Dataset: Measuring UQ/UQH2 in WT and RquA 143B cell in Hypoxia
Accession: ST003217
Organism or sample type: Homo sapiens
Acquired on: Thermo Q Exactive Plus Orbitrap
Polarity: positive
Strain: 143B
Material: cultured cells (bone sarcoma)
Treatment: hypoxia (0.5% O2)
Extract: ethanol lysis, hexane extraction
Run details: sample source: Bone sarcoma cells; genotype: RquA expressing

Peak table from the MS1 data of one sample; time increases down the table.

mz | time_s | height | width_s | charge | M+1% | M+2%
702.535 | 587 | 7.5e4 | 4 | - | - | -
774.057 | 587 | 7.2e4 | 1 | - | - | -
773.051 | 587 | 6.6e4 | 2 | - | - | -
789.030 | 587 | 4.7e4 | 1 | - | - | -
678.533 | 587 | 4.2e4 | 4 | - | - | -
837.643 | 587 | 1.6e5 | 5 | - | - | -
829.697 | 587 | 1.3e5 | 4 | - | - | -
839.649 | 587 | 1.2e5 | 3 | - | - | -
777.040 | 587 | 5.2e4 | 1 | - | - | -
901.511 | 587 | 5.0e4 | 2 | - | - | -
605.328 | 587 | 4.8e4 | 2 | - | - | -
846.497 | 587 | 4.6e4 | 2 | - | - | -
760.046 | 587 | 4.4e4 | 2 | - | - | -
830.671 | 587 | 5.2e4 | 2 | - | - | -
795.050 | 587 | 8.4e4 | 3 | - | - | -
793.052 | 587 | 6.4e4 | 1 | - | - | -
605.334 | 587 | 4.4e4 | 1 | - | - | -
868.516 | 587 | 3.8e4 | 1 | - | - | -
796.053 | 587 | 8.0e4 | 1 | - | - | -
808.065 | 587 | 5.5e4 | 1 | - | - | -
802.062 | 587 | 5.3e4 | 1 | - | - | -
805.041 | 587 | 4.2e4 | 2 | - | - | -
881.514 | 587 | 6.7e4 | 2 | - | - | -
739.522 | 587 | 4.3e4 | 2 | - | - | -
780.046 | 587 | 5.0e4 | 1 | - | - | -
887.535 | 588 | 7.3e4 | 2 | - | - | -
853.489 | 588 | 4.5e4 | 7 | - | - | -
760.467 | 588 | 5.2e4 | 2 | - | - | -
702.543 | 588 | 6.4e4 | 1 | - | - | -
886.530 | 588 | 5.8e4 | 1 | - | - | -
820.483 | 588 | 3.4e4 | 1 | - | - | -
943.483 | 588 | 3.5e4 | 1 | - | - | -
728.540 | 588 | 9.1e4 | 3 | - | - | -
882.507 | 588 | 4.6e4 | 1 | - | - | -
773.058 | 588 | 4.4e4 | 2 | - | - | -
849.489 | 588 | 3.6e4 | 3 | - | - | -
737.542 | 588 | 4.8e4 | 4 | - | - | -
794.056 | 588 | 4.5e4 | 2 | - | - | -
795.061 | 588 | 5.0e4 | 1 | - | - | -
775.030 | 588 | 4.3e4 | 1 | - | - | -
888.533 | 588 | 3.7e4 | 2 | - | - | -
902.532 | 588 | 3.7e4 | 1 | - | - | -
723.497 | 589 | 7.6e4 | 1 | - | - | -
877.507 | 589 | 4.1e4 | 4 | - | - | -
886.538 | 589 | 5.6e4 | 4 | - | - | -
874.485 | 589 | 5.3e4 | 1 | - | - | -
857.441 | 589 | 3.5e4 | 1 | - | - | -
852.491 | 589 | 6.4e4 | 7 | - | - | -
861.645 | 589 | 6.4e4 | 1 | - | - | -
613.612 | 589 | 4.0e4 | 2 | - | - | -
863.656 | 589 | 6.5e4 | 3 | - | - | -
728.549 | 589 | 7.4e4 | 2 | - | - | -
729.595 | 589 | 5.7e4 | 1 | - | - | -
837.502 | 590 | 4.3e4 | 7 | - | - | -
941.482 | 590 | 3.8e4 | 4 | - | - | -
629.547 | 590 | 7.4e4 | 13 | - | - | -
781.045 | 590 | 3.4e4 | 4 | - | - | -
848.478 | 590 | 5.9e4 | 7 | - | - | -
874.495 | 590 | 5.0e4 | 3 | - | - | -
881.508 | 590 | 4.1e4 | 6 | - | - | -
939.470 | 590 | 4.0e4 | 7 | - | - | -
838.437 | 590 | 3.9e4 | 3 | - | - | -
903.565 | 590 | 3.5e4 | 6 | - | - | -
659.376 | 590 | 6.3e4 | 5 | - | - | -
858.456 | 590 | 4.8e4 | 3 | - | - | -
775.028 | 590 | 3.6e4 | 2 | - | - | -
880.515 | 590 | 5.5e4 | 6 | - | - | -
857.450 | 590 | 3.8e4 | 2 | - | - | -
856.423 | 590 | 8.4e4 | 6 | - | - | -
702.543 | 590 | 5.1e4 | 4 | - | - | -
866.684 | 591 | 7.0e4 | 1 | - | - | -
836.488 | 591 | 6.0e4 | 3 | - | - | -
795.482 | 591 | 5.3e4 | 6 | - | - | -
631.565 | 591 | 3.5e4 | 2 | - | - | -
702.531 | 591 | 3.9e4 | 1 | - | - | -
878.515 | 591 | 9.8e4 | 10 | - | - | -
850.485 | 591 | 8.8e4 | 9 | 1 | 50 | -
857.430 | 591 | 5.0e4 | 3 | - | - | -
632.645 | 591 | 4.4e4 | 4 | - | - | -
659.880 | 591 | 4.7e4 | 9 | - | - | -
723.604 | 591 | 3.4e4 | 1 | - | - | -
866.662 | 592 | 6.7e4 | 2 | - | - | -
854.706 | 592 | 4.2e4 | 2 | - | - | -
723.495 | 592 | 4.3e4 | 1 | - | - | -
876.495 | 592 | 6.5e4 | 4 | - | - | -
864.508 | 592 | 3.8e4 | 9 | - | - | -
882.494 | 593 | 3.4e4 | 2 | - | - | -
728.542 | 593 | 6.4e4 | 1 | - | - | -
886.519 | 593 | 4.2e4 | 2 | - | - | -
876.501 | 594 | 5.5e4 | 6 | 1 | 56 | -
731.579 | 594 | 3.9e4 | 2 | - | - | -
888.520 | 594 | 4.3e4 | 3 | - | - | -
846.501 | 594 | 3.8e4 | 3 | - | - | -
902.560 | 594 | 3.6e4 | 2 | - | - | -
880.508 | 595 | 4.0e4 | 2 | - | - | -
807.580 | 595 | 6.6e4 | 1 | - | - | -
805.597 | 595 | 4.0e4 | 1 | - | - | -
888.539 | 595 | 4.5e4 | 1 | - | - | -
854.697 | 596 | 3.7e4 | 5 | - | - | -
846.653 | 596 | 3.9e4 | 7 | - | - | -
904.575 | 596 | 3.6e4 | 4 | - | - | -
856.417 | 596 | 4.1e4 | 1 | - | - | -
886.523 | 597 | 4.7e4 | 3 | - | - | -
888.528 | 597 | 4.6e4 | 1 | - | - | -
632.635 | 597 | 4.5e4 | 3 | - | - | -
846.500 | 597 | 3.9e4 | 1 | - | - | -
731.592 | 598 | 3.6e4 | 1 | - | - | -
849.665 | 598 | 4.3e4 | 1 | - | - | -
866.682 | 599 | 6.2e4 | 8 | - | - | -
